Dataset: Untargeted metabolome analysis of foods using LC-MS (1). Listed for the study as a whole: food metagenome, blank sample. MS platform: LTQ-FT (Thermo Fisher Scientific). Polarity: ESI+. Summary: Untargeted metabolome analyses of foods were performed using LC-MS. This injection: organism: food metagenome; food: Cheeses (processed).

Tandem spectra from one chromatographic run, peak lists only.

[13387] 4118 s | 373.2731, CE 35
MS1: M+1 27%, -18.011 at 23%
356.3204	100
355.3356	42
338.3922	8

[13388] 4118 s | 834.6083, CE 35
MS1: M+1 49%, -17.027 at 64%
817.5169	32
813.7848	88
799.3004	25
789.3970	38
726.3116	100
698.5809	41
672.6418	57
662.5757	50
615.0165	25
605.4976	35
586.7961	24
490.2159	59
466.2332	32
429.6942	26
427.1750	28

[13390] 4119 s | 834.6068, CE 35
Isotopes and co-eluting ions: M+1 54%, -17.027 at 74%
816.7224	100
815.5860	33
798.1686	15
790.7679	44
788.2873	20
781.9763	22
776.5179	9
754.9590	37
717.6296	26
649.2687	15
609.4416	20
593.1251	42
589.5276	23
572.5927	11
537.9870	10
426.2560	13
267.9773	13

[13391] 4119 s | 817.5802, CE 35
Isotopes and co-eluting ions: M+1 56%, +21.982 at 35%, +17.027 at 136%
799.3445	90
781.3018	25
695.2976	6
373.2279	100
355.4402	36

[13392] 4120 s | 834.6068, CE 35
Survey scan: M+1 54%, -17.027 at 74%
817.6526	28
715.5394	26
703.3876	45
575.4224	100

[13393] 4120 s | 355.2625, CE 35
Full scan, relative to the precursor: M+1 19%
337.2813	100
319.3024	54
313.2671	6
309.3285	7
293.2187	4
273.2318	11
263.1344	4
261.2396	5
259.2232	12
247.1315	5
245.1464	16
241.1917	22
227.1195	26
221.1902	6
215.1737	7
213.1381	19
211.1894	6
209.1713	10
201.2506	7
199.1577	13
187.1750	4
185.0858	5
159.1935	6
145.0632	5

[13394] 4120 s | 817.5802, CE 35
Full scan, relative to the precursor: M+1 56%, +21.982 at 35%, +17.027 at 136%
800.3455	95
799.3213	51
782.2397	19
781.2334	18
764.3513	9
580.9208	5
562.6661	5
499.7690	8
391.0719	7
374.3962	55
373.3516	100
356.2134	10
355.2234	44

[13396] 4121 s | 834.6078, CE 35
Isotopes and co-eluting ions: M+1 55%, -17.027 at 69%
817.7119	56
817.0535	80
748.1370	14
747.1369	33
734.2772	33
731.5262	100
716.4411	7
713.0057	44
679.1360	33
641.4654	38
638.6443	58
634.6761	48
598.9655	25
554.2155	23
504.2997	23
479.4258	21
444.3166	38
408.4085	10
390.1570	10
232.8390	48

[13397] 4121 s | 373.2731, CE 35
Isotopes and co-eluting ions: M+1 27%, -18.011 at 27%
356.3543	100
338.2720	8
320.3683	5

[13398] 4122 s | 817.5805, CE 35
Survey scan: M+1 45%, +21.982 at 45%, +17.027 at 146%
801.3476	8
800.3146	62
799.2913	58
782.4066	27
781.3496	16
609.2119	5
392.2138	6
390.7792	5
374.3235	40
373.3123	100
356.3292	15
355.3240	49
337.3930	4

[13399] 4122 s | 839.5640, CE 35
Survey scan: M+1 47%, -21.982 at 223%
431.4185	100

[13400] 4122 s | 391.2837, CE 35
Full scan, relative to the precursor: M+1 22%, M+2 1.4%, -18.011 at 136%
375.1564	6
374.2225	100
371.3723	5
357.2440	5
356.2855	80
351.0641	5
343.4073	18
332.7592	7
280.1570	20
279.0748	18
277.1967	32
255.1902	4
203.1241	5
175.0707	6
149.9534	5
148.9380	24

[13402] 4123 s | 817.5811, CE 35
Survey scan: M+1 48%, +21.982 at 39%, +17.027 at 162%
808.8875	17
800.4128	72
799.4200	44
782.2714	28
781.2726	30
644.7291	10
633.7180	15
613.2398	7
410.0847	6
391.8586	5
390.9237	10
374.2298	67
373.2750	100
361.1835	5
355.2795	57
319.3545	5

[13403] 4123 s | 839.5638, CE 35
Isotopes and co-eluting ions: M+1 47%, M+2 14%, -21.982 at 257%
431.4000	100

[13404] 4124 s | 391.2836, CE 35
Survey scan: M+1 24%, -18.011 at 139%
375.2160	12
374.2805	100
360.2054	12
356.2281	22
325.1860	7
320.0571	6
261.8269	10
194.9397	5
175.0766	7
170.1064	4
149.8900	17
149.0577	69

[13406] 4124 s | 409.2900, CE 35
338.3959	51
315.3442	93
198.9982	100
151.1237	71
120.9956	35

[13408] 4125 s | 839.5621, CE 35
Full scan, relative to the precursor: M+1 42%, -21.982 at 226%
431.3500	100

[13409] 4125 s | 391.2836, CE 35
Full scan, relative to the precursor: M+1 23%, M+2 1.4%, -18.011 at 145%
375.2984	23
374.2690	100
370.8918	7
361.0322	6
356.3237	46
348.2498	5
346.3926	7
319.8125	5
302.9071	4
280.1316	10
277.2421	19
261.1199	12
210.1872	6
179.0369	5
166.9673	11
149.8569	11
149.0036	7

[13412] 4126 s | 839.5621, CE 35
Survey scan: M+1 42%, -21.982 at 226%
432.4920	22
431.3741	100

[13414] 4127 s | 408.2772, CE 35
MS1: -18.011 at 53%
399.4814	46
394.3279	13
392.2314	12
391.3208	46
390.4115	99
388.9602	100
373.0147	49
364.4440	30
359.3803	97
341.3589	27
337.2480	8
320.0882	11
199.1855	18
188.9047	25
146.9758	24
121.0860	8
118.1308	10

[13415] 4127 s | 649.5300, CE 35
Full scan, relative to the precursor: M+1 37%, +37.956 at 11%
632.4895	18
631.0028	39
611.2327	22
603.6717	8
595.3130	12
585.1395	38
577.2548	26
575.3283	59
555.1237	16
547.5507	16
546.0861	24
512.7582	62
498.9242	28
495.3101	5
482.2446	20
481.3707	31
470.4988	18
447.7928	8
427.4999	6
393.3174	26
355.1030	29
334.9896	6
319.0599	5
313.2688	5
289.0449	14
272.2174	11
184.0564	100

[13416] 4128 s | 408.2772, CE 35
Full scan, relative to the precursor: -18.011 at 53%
392.1521	19
391.1944	100
390.3206	12
378.3885	11
377.2430	10
370.7645	27
367.7183	8
365.2462	14
352.3503	4
350.9005	12
349.3627	10
345.4290	13
337.3304	6
335.1891	6
321.2426	7
315.3075	4
312.3429	10
309.1463	9
299.2420	5
295.1226	11
294.2911	12
277.2514	5
271.2551	8
265.2005	21
242.1295	5
214.1676	5
212.9772	4

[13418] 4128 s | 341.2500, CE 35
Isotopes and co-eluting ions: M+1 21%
323.3552	100
296.7431	6

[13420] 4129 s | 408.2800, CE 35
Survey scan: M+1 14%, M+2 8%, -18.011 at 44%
399.4232	28
391.2787	50
390.3448	100
379.4590	6
376.8499	14
372.4456	36
367.1469	6
362.3093	19
359.2791	8
355.3000	25
350.8879	29
341.2662	46
329.3549	5
321.9732	12
321.3564	24
312.7808	8
307.0420	21
306.2939	5
301.3020	7
294.7976	8
287.1183	14
273.3422	4
267.3032	6
245.2630	8
242.7336	13
239.2206	6
201.0748	6
187.1631	10
146.9905	5

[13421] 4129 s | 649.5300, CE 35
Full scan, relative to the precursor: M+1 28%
632.1155	12
631.3705	100
618.0402	42
606.0740	37
605.0969	9
604.0565	15
595.4326	33
575.3737	4
573.4608	20
545.3565	6
529.0638	17
508.7159	7
503.4058	4
495.8921	5
492.5524	12
473.3762	8
470.2662	9
447.3809	22
445.4918	7
429.4254	5
403.2705	12
367.2275	15
347.2626	12
323.0020	10
273.1516	7
238.7723	21
184.1290	72

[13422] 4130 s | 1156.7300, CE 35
1095.2729	45
1094.6139	80
1087.2234	54
1007.5530	36
960.5094	25
664.9381	83
654.6080	65
582.8225	100

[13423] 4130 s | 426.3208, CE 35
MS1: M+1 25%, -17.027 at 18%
409.2089	20
392.3130	10
391.6867	10
390.7807	4
374.3029	100
373.2003	19
356.3735	16

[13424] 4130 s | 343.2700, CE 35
325.2693	100

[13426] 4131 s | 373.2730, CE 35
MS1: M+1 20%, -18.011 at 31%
355.3216	100
337.2744	10
319.3404	5

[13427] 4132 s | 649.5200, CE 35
631.1570	21
613.2943	40
528.9647	51
407.3746	10
293.3006	40
215.8171	35
184.0098	100

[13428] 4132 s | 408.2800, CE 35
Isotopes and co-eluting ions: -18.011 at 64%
406.3380	14
401.9684	11
397.1494	12
390.9297	62
390.0565	100
377.1259	54
372.6913	68
368.2739	30
366.9228	12
362.1401	41
361.1815	14
359.2663	32
354.2592	13
350.3594	14
341.2259	20
337.8128	8
321.3843	26
320.1942	13
318.0545	39
305.2494	19
294.0195	53
291.2683	8
270.9345	14
267.2757	27
264.9749	16
264.2581	8
263.0143	12
255.2797	17
245.9145	7
243.2303	19
231.2863	14
223.0484	9
148.9717	29
143.0261	13
122.9657	22
121.0697	46

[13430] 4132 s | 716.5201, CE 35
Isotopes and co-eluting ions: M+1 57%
698.3624	15
684.4445	9
624.9025	4
614.4460	8
602.3306	6
575.6107	100
575.0015	40

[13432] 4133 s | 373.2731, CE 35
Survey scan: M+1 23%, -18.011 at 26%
355.3139	100
337.3047	9
319.4423	4

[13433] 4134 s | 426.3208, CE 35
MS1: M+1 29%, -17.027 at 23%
390.8948	20
373.1837	100
355.3171	21

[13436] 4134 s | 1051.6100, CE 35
934.3242	100
930.3738	25
929.7173	10
904.4778	12
898.6700	68
714.6561	14

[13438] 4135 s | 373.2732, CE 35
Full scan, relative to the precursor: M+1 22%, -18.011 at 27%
355.3102	100
337.2689	6
319.3495	5

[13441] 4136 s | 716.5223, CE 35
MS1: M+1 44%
603.3766	4
595.2339	6
575.4426	100
574.2424	10

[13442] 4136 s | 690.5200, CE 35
654.2239	4
549.5973	100

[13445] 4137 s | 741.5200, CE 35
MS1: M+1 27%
600.6589	100
599.8065	25

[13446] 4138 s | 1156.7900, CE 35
1135.9368	39
1114.1388	85
1112.8247	51
1081.1355	57
1007.5890	77
976.8845	51
651.1625	100
583.2782	16
455.4880	20
